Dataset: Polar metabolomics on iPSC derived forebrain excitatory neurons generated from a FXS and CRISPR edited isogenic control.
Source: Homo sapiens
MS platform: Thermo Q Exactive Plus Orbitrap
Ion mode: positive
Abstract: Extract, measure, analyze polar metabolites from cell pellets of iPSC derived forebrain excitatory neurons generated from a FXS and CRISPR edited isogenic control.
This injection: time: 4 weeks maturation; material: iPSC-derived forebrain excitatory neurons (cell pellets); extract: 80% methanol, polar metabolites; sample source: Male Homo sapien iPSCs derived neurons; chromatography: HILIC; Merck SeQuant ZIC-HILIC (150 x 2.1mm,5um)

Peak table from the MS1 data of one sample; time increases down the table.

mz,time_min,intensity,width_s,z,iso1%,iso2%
172.072,9.31,3.9e4,6,-,-,-
615.154,9.31,3.8e4,9,-,-,-
73.085,9.31,3.4e4,17,-,-,-
254.175,9.31,3.0e4,6,-,-,-
608.089,9.34,2.6e5,13,1,27,-
227.125,9.34,1.1e5,12,-,-,-
324.059,9.34,7.0e4,12,-,-,-
253.023,9.34,5.0e4,23,-,-,-
156.981,9.34,5.0e4,19,-,-,-
290.020,9.34,4.5e4,6,-,-,-
146.027,9.34,3.9e4,16,-,-,-
189.123,9.34,3.8e4,56,-,-,-
423.183,9.34,3.2e4,13,-,-,-
163.098,9.34,2.9e4,25,-,-,-
236.164,9.34,2.9e4,10,-,-,-
548.171,9.36,1.2e5,17,-,-,-
630.071,9.36,1.2e5,10,-,-,-
366.109,9.36,8.0e4,16,-,-,-
168.066,9.36,4.7e4,35,-,-,-
156.102,9.36,2.8e4,15,-,-,-
200.041,9.36,2.8e4,9,-,-,-
212.212,9.36,2.7e4,9,-,-,-
158.986,9.39,6.8e4,33,-,-,-
156.070,9.39,5.1e4,13,-,-,-
118.123,9.39,4.7e4,35,-,-,-
388.181,9.39,4.4e4,10,-,-,-
652.052,9.39,4.2e4,13,-,-,-
182.092,9.39,3.8e4,46,-,-,-
326.014,9.39,3.6e4,9,-,-,-
262.013,9.39,3.4e4,9,-,-,-
168.102,9.39,2.8e4,15,-,-,-
108.081,9.39,2.4e4,10,-,-,-
97.992,9.41,3.2e5,91,-,-,-
576.193,9.41,2.2e5,12,-,-,-
203.223,9.41,1.0e5,29,-,-,-
118.091,9.41,7.9e4,39,-,-,-
281.128,9.41,5.6e4,6,-,-,-
120.091,9.41,5.4e4,22,-,-,-
146.165,9.41,4.8e4,16,-,-,-
202.922,9.41,3.7e4,9,-,-,-
164.930,9.41,3.6e4,7,-,-,-
152.022,9.41,3.4e4,12,-,-,-
132.056,9.41,3.4e4,46,-,-,-
87.094,9.41,3.4e4,15,-,-,-
287.061,9.41,3.1e4,7,-,-,-
261.121,9.41,3.0e4,9,-,-,-
167.013,9.41,2.5e4,13,-,-,-
111.056,9.44,4.0e5,107,-,-,-
445.165,9.44,3.3e5,13,1,19,-
178.059,9.44,2.5e5,12,-,-,-
128.954,9.44,2.5e5,15,-,-,-
120.102,9.44,1.6e5,40,-,-,-
156.042,9.44,7.8e4,22,-,-,-
168.077,9.44,5.5e4,33,-,-,-
461.138,9.44,5.4e4,15,-,-,-
137.984,9.44,5.2e4,12,-,-,-
381.079,9.44,4.4e4,10,-,-,-
214.969,9.44,3.7e4,7,-,-,-
135.081,9.44,3.6e4,13,-,-,-
170.081,9.44,3.0e4,20,-,-,-
164.128,9.44,2.6e4,16,-,-,-
136.950,9.44,2.4e4,7,-,-,-
89.108,9.46,5.5e4,15,-,-,-
339.264,9.46,4.8e4,28,-,-,-
216.066,9.46,4.7e4,16,-,-,-
144.927,9.46,4.1e4,16,-,-,-
122.006,9.46,3.9e4,15,-,-,-
656.252,9.46,3.5e4,16,-,-,-
199.015,9.46,3.0e4,15,-,-,-
131.082,9.46,2.9e4,9,-,-,-
157.028,9.46,2.8e4,20,-,-,-
197.008,9.46,2.6e4,13,-,-,-
185.165,9.46,2.5e4,10,-,-,-
167.118,9.46,2.5e4,15,-,-,-
405.199,9.46,2.4e4,10,-,-,-
239.014,9.48,9.6e4,9,-,-,-
96.958,9.48,3.3e4,12,-,-,-
86.072,9.48,2.6e4,10,-,-,-
151.035,9.48,2.4e4,7,-,-,-
164.067,9.51,2.2e5,43,-,-,-
231.097,9.51,1.7e5,19,-,-,-
312.178,9.51,8.5e4,7,-,-,-
369.056,9.51,7.7e4,6,-,-,-
207.972,9.51,7.6e4,7,-,-,-
241.985,9.51,6.7e4,7,-,-,-
171.088,9.51,4.3e4,12,-,-,-
235.092,9.51,3.8e4,16,-,-,-
218.150,9.51,2.7e4,6,-,-,-
129.139,9.51,2.4e4,13,-,-,-
83.061,9.53,3.5e5,6,-,-,-
185.990,9.53,3.0e5,9,-,-,-
347.074,9.53,1.4e5,9,-,-,-
221.000,9.53,1.0e5,10,-,-,-
262.151,9.53,7.6e4,7,-,-,-
348.991,9.53,7.3e4,7,-,-,-
262.026,9.53,7.2e4,9,-,-,-
284.171,9.53,5.0e4,7,-,-,-
220.040,9.53,4.6e4,16,-,-,-
203.183,9.53,2.4e4,10,-,-,-
327.009,9.56,1.7e5,12,-,-,-
343.012,9.56,1.3e5,9,-,-,-
364.994,9.56,9.6e4,6,-,-,-
205.022,9.56,9.0e4,10,-,-,-
468.028,9.56,6.6e4,9,-,-,-
205.035,9.56,5.9e4,17,-,-,-
222.112,9.56,5.5e4,93,-,-,-
385.059,9.56,4.8e4,6,-,-,-
204.134,9.56,4.6e4,13,-,-,-
290.084,9.56,4.1e4,7,-,-,-
396.164,9.56,4.1e4,7,-,-,-
246.049,9.56,3.6e4,9,-,-,-
86.094,9.56,2.9e4,10,-,-,-
149.082,9.56,2.7e4,39,-,-,-
184.092,9.56,2.6e4,12,-,-,-
183.113,9.56,2.0e4,41,-,-,-
325.092,9.58,1.6e5,9,-,-,-
277.139,9.58,1.5e5,10,-,-,-
221.186,9.58,1.3e5,33,-,-,-
157.074,9.58,1.3e5,29,-,-,-
232.140,9.58,1.1e5,10,-,-,-
466.020,9.58,7.6e4,10,-,-,-
462.011,9.58,7.4e4,6,-,-,-
124.042,9.58,6.2e4,14,-,-,-
446.033,9.58,5.8e4,6,-,-,-
82.053,9.58,3.4e4,26,-,-,-
136.059,9.58,2.6e4,9,-,-,-
262.103,9.58,2.6e4,22,-,-,-
424.064,9.61,4.3e5,9,-,-,-
112.087,9.61,2.5e5,49,-,-,-
446.046,9.61,1.6e5,9,-,-,-
120.966,9.61,1.5e5,25,-,-,-
565.084,9.61,1.4e5,7,-,-,-
353.114,9.61,1.0e5,10,-,-,-
416.373,9.61,8.5e4,29,-,-,-
212.084,9.61,7.9e4,91,-,-,-
220.004,9.61,7.8e4,12,-,-,-
107.061,9.61,4.9e4,55,-,-,-
292.114,9.61,4.8e4,12,-,-,-
544.011,9.61,4.8e4,9,-,-,-
706.102,9.61,4.4e4,7,-,-,-
184.050,9.61,4.3e4,13,-,-,-
402.992,9.61,4.0e4,9,-,-,-
418.969,9.61,3.4e4,9,-,-,-
137.082,9.61,3.3e4,64,-,-,-
318.977,9.61,2.8e4,10,-,-,-
137.046,9.61,2.6e4,14,-,-,-
323.108,9.63,2.7e5,7,-,-,-
214.082,9.63,2.4e5,13,1,13,-
142.021,9.63,5.4e4,13,-,-,-
730.047,9.63,3.7e4,9,-,-,-
82.066,9.63,3.6e4,99,-,-,-
212.081,9.63,3.1e4,33,-,-,-
142.134,9.63,3.1e4,14,-,-,-
299.970,9.65,6.3e4,9,-,-,-
184.099,9.65,4.4e4,9,-,-,-
611.011,9.65,3.9e4,10,-,-,-
500.969,9.65,3.5e4,12,-,-,-
375.926,9.65,3.3e4,17,-,-,-
208.170,9.65,3.0e4,64,-,-,-
223.154,9.65,2.9e4,9,-,-,-
184.066,9.68,2.0e5,29,-,-,-
268.103,9.68,1.5e5,17,-,-,-
589.029,9.68,9.0e4,12,-,-,-
206.066,9.68,6.1e4,17,-,-,-
332.108,9.68,4.6e4,10,-,-,-
150.128,9.68,3.1e4,30,-,-,-
221.076,9.68,2.6e4,16,-,-,-
188.107,9.68,2.3e4,17,-,-,-
545.987,9.70,1.3e5,10,-,-,-
422.978,9.70,1.2e5,10,-,-,-
121.076,9.70,7.4e4,26,-,-,-
457.926,9.70,7.4e4,12,-,-,-
118.082,9.70,6.8e4,6,-,-,-
308.091,9.70,6.7e4,30,-,-,-
263.124,9.70,3.9e4,7,-,-,-
400.975,9.70,3.5e4,14,-,-,-
143.023,9.70,3.5e4,14,-,-,-
227.103,9.70,3.3e4,71,-,-,-
105.074,9.70,3.2e4,109,-,-,-
122.060,9.70,3.1e4,45,-,-,-
170.117,9.70,2.9e4,32,-,-,-
171.076,9.70,2.8e4,14,-,-,-
296.097,9.73,1.7e5,17,1,13,-
134.045,9.73,1.4e5,20,-,-,-
567.969,9.73,7.0e4,12,-,-,-
220.081,9.73,5.0e4,25,-,-,-
257.149,9.73,3.8e4,55,-,-,-
473.904,9.73,3.7e4,20,-,-,-
148.087,9.73,3.5e4,13,-,-,-
228.123,9.73,3.4e4,109,-,-,-
123.092,9.73,3.1e4,55,-,-,-
83.050,9.73,2.6e4,6,-,-,-
123.081,9.73,2.6e4,12,-,-,-
176.092,9.73,2.4e4,26,-,-,-
232.169,9.73,2.4e4,25,-,-,-
502.945,9.75,1.8e5,13,-,-,-
126.055,9.75,1.2e5,20,-,-,-
278.087,9.75,8.3e4,13,-,-,-
147.092,9.75,5.1e4,9,-,-,-
220.037,9.75,4.9e4,13,-,-,-
470.143,9.75,4.7e4,16,-,-,-
134.071,9.75,4.4e4,43,-,-,-
192.032,9.75,3.1e4,17,-,-,-
149.064,9.75,2.8e4,13,-,-,-
104.073,9.75,2.5e4,12,-,-,-
459.902,9.77,3.7e5,16,-,-,-
96.045,9.77,2.0e5,20,-,-,-
335.073,9.77,1.3e5,12,-,-,-
524.927,9.77,8.8e4,14,-,-,-
118.091,9.77,7.0e4,29,-,-,-
290.146,9.77,4.0e4,7,-,-,-
237.955,9.77,3.4e4,30,-,-,-
173.165,9.77,3.0e4,17,-,-,-
186.112,9.77,2.8e4,70,-,-,-
182.081,9.77,2.8e4,36,-,-,-
280.162,9.77,2.8e4,38,-,-,-
97.029,9.77,2.8e4,13,-,-,-
150.091,9.77,2.6e4,38,-,-,-
241.179,9.77,2.0e4,13,-,-,-
481.884,9.80,1.7e5,22,-,-,-
519.869,9.80,4.7e4,17,-,-,-
599.836,9.80,4.1e4,12,-,-,-
439.903,9.80,3.4e4,10,-,-,-
309.973,9.80,2.8e4,20,-,-,-
74.061,9.82,3.4e5,267,-,-,-
98.985,9.82,3.3e5,17,-,-,-
140.011,9.82,9.4e4,16,-,-,-
236.957,9.82,5.1e4,30,-,-,-
121.069,9.82,4.4e4,16,-,-,-
171.138,9.82,3.5e4,35,-,-,-
170.081,9.82,3.2e4,44,-,-,-
153.066,9.82,2.9e4,10,-,-,-
190.071,9.82,2.9e4,23,-,-,-
73.085,9.82,2.8e4,29,-,-,-
188.129,9.82,2.8e4,32,-,-,-
159.076,9.82,2.7e4,29,-,-,-
338.076,9.82,2.7e4,9,-,-,-
154.097,9.82,2.6e4,27,-,-,-
121.084,9.82,2.6e4,22,-,-,-
283.019,9.82,2.4e4,10,-,-,-
212.109,9.82,2.3e4,12,-,-,-
430.040,9.82,2.1e4,7,-,-,-
238.144,9.82,1.8e4,10,-,-,-
223.075,9.85,1.9e5,16,-,-,-
298.059,9.85,7.4e4,14,-,-,-
146.027,9.85,2.8e4,9,-,-,-
163.087,9.85,2.3e4,13,-,-,-
319.072,9.87,1.5e5,10,-,-,-
379.936,9.87,1.4e5,19,-,-,-
304.079,9.87,1.1e5,22,-,-,-
140.071,9.87,1.0e5,16,-,-,-
118.083,9.87,5.5e4,13,-,-,-
174.076,9.87,4.6e4,32,-,-,-
196.961,9.87,4.1e4,12,-,-,-
401.918,9.87,3.3e4,26,-,-,-
204.007,9.87,2.5e4,14,-,-,-
293.945,9.87,2.4e4,16,-,-,-
246.061,9.89,3.8e4,12,-,-,-
556.793,9.89,3.4e4,14,-,-,-
131.053,9.89,3.1e4,22,-,-,-
199.108,9.89,3.0e4,17,-,-,-
147.065,9.89,2.7e4,22,-,-,-
108.081,9.89,2.0e4,17,-,-,-
188.092,9.89,1.9e4,6,-,-,-
85.051,9.89,1.8e4,14,-,-,-
234.061,9.92,1.2e5,12,-,-,-
264.071,9.92,8.4e4,12,-,-,-
112.040,9.92,5.0e4,33,-,-,-
476.827,9.92,4.4e4,20,-,-,-
433.887,9.92,4.3e4,19,-,-,-
396.861,9.92,3.7e4,35,-,-,-
116.062,9.92,3.2e4,51,-,-,-
105.070,9.92,3.0e4,29,-,-,-
194.137,9.92,2.8e4,27,-,-,-
240.108,9.92,2.5e4,36,-,-,-
283.165,9.92,2.3e4,12,-,-,-
164.070,9.92,2.2e4,13,-,-,-
194.154,9.92,2.1e4,14,-,-,-
194.113,9.92,2.0e4,12,-,-,-
438.842,9.94,3.1e5,20,-,-,-
336.894,9.94,2.5e5,27,-,-,-
324.059,9.94,1.8e5,12,-,-,-
460.824,9.94,1.0e5,26,-,-,-
216.050,9.94,6.4e4,10,-,-,-
578.775,9.94,3.7e4,17,-,-,-
503.866,9.94,3.6e4,25,-,-,-
256.928,9.94,2.8e4,28,-,-,-
95.086,9.94,2.3e4,29,-,-,-
111.092,9.97,4.0e5,27,-,-,-
252.071,9.97,2.9e5,13,1,11,-
447.067,9.97,1.7e5,12,-,-,-
140.070,9.97,1.3e5,7,-,-,-
378.096,9.97,5.3e4,13,-,-,-
309.093,9.97,4.4e4,13,-,-,-
104.116,9.97,3.3e4,25,-,-,-
272.185,9.97,3.0e4,48,-,-,-
135.092,9.97,2.9e4,25,-,-,-
658.741,9.97,2.7e4,10,-,-,-
238.144,9.97,2.6e4,13,-,-,-
205.082,9.99,4.4e4,14,-,-,-
283.967,9.99,3.5e4,35,-,-,-
228.196,9.99,2.2e4,12,-,-,-
528.838,9.99,1.8e4,12,-,-,-
430.861,10.01,1.0e5,65,-,-,-
148.087,10.01,2.5e4,12,-,-,-
107.071,10.01,2.2e4,25,-,-,-
414.884,10.04,1.4e5,67,1,27,-
332.884,10.04,4.7e4,33,-,-,-
124.041,10.04,4.6e4,28,-,-,-
498.809,10.04,3.4e4,23,-,-,-
461.918,10.04,3.2e4,19,-,-,-
181.097,10.04,3.1e4,32,-,-,-
299.970,10.04,2.7e4,16,-,-,-
159.100,10.04,2.5e4,12,-,-,-
104.097,10.06,7.5e4,25,-,-,-
104.117,10.06,4.3e4,25,-,-,-
167.082,10.06,4.0e4,56,-,-,-
482.806,10.06,3.3e4,22,-,-,-
725.926,10.09,4.1e4,17,-,-,-
143.118,10.09,3.8e4,54,-,-,-
649.022,10.09,3.7e4,10,-,-,-
140.071,10.11,1.4e5,15,-,-,-
182.024,10.11,3.0e4,26,-,-,-
238.180,10.11,2.9e4,13,-,-,-
530.973,10.11,2.7e4,9,-,-,-
310.113,10.11,2.0e4,12,-,-,-
422.036,10.14,1.1e5,12,-,-,-
186.016,10.14,1.0e5,13,-,-,-
529.987,10.14,1.0e5,22,-,-,-
584.089,10.14,9.7e4,15,-,-,-
88.040,10.14,7.7e4,38,-,-,-
589.044,10.14,7.6e4,10,-,-,-
627.949,10.14,5.8e4,19,-,-,-
97.029,10.14,3.7e4,15,-,-,-
131.082,10.14,2.7e4,140,-,-,-
567.970,10.14,2.6e4,9,-,-,-
96.064,10.14,2.5e4,17,-,-,-
187.108,10.14,2.2e4,26,-,-,-
104.072,10.16,4.0e5,10,-,-,-
405.009,10.16,3.8e5,15,1,12,-
104.104,10.16,2.2e5,25,-,-,-
105.104,10.16,1.2e5,28,-,-,-
104.113,10.16,5.8e4,17,-,-,-
207.998,10.16,3.5e4,10,-,-,-
104.104,10.18,1.9e5,15,-,-,-
104.103,10.18,9.7e4,15,-,-,-
205.155,10.18,6.1e4,16,-,-,-
191.066,10.18,5.4e4,12,-,-,-
149.060,10.18,3.5e4,54,-,-,-
551.967,10.18,3.4e4,10,-,-,-
177.958,10.18,3.0e4,13,-,-,-
223.154,10.18,2.8e4,29,-,-,-
112.059,10.18,2.3e4,17,-,-,-
133.097,10.18,2.2e4,13,-,-,-
618.073,10.21,2.3e5,17,-,-,-
706.082,10.21,2.2e5,9,-,-,-
706.225,10.21,1.5e5,15,-,-,-
237.054,10.21,1.3e5,12,-,-,-
529.971,10.21,8.2e4,19,-,-,-
618.449,10.21,7.3e4,10,-,-,-
291.130,10.21,5.8e4,13,-,-,-
319.113,10.21,4.8e4,10,-,-,-
570.999,10.21,3.7e4,19,-,-,-
706.797,10.21,3.5e4,13,-,-,-
426.991,10.21,3.3e4,9,-,-,-
350.895,10.21,3.0e4,16,-,-,-
104.096,10.23,6.0e4,15,-,-,-
149.096,10.23,4.1e4,71,-,-,-
706.654,10.23,3.4e4,15,-,-,-
209.033,10.23,3.0e4,20,-,-,-
118.100,10.23,2.2e4,12,-,-,-
164.070,10.23,2.1e4,7,-,-,-
180.138,10.23,1.8e4,9,-,-,-
388.078,10.26,2.1e5,12,1,14,-
617.822,10.26,1.4e5,16,2,104,-
706.368,10.26,1.2e5,23,-,-,-
705.938,10.26,1.1e5,15,-,-,-
118.082,10.26,8.0e4,33,-,-,-
823.762,10.26,6.4e4,16,-,-,-
163.098,10.26,5.4e4,45,-,-,-
291.064,10.26,4.7e4,10,-,-,-
74.099,10.26,4.2e4,20,-,-,-
221.074,10.26,2.9e4,32,-,-,-
199.108,10.26,2.9e4,35,-,-,-
209.165,10.26,2.8e4,9,-,-,-
111.044,10.26,2.5e4,10,-,-,-
118.075,10.26,1.9e4,12,-,-,-
139.098,10.28,1.1e5,36,-,-,-
823.594,10.28,7.5e4,13,-,-,-
401.918,10.28,3.2e4,29,-,-,-
168.102,10.28,2.9e4,39,-,-,-
183.113,10.28,2.7e4,34,-,-,-
137.065,10.30,1.5e5,58,-,-,-
618.198,10.30,1.4e5,17,-,-,-
123.075,10.30,7.6e4,31,-,-,-
118.091,10.30,7.2e4,6,-,-,-
124.041,10.30,5.9e4,25,-,-,-
823.928,10.30,4.5e4,16,-,-,-
280.162,10.30,3.1e4,28,-,-,-
236.995,10.30,2.5e4,22,-,-,-
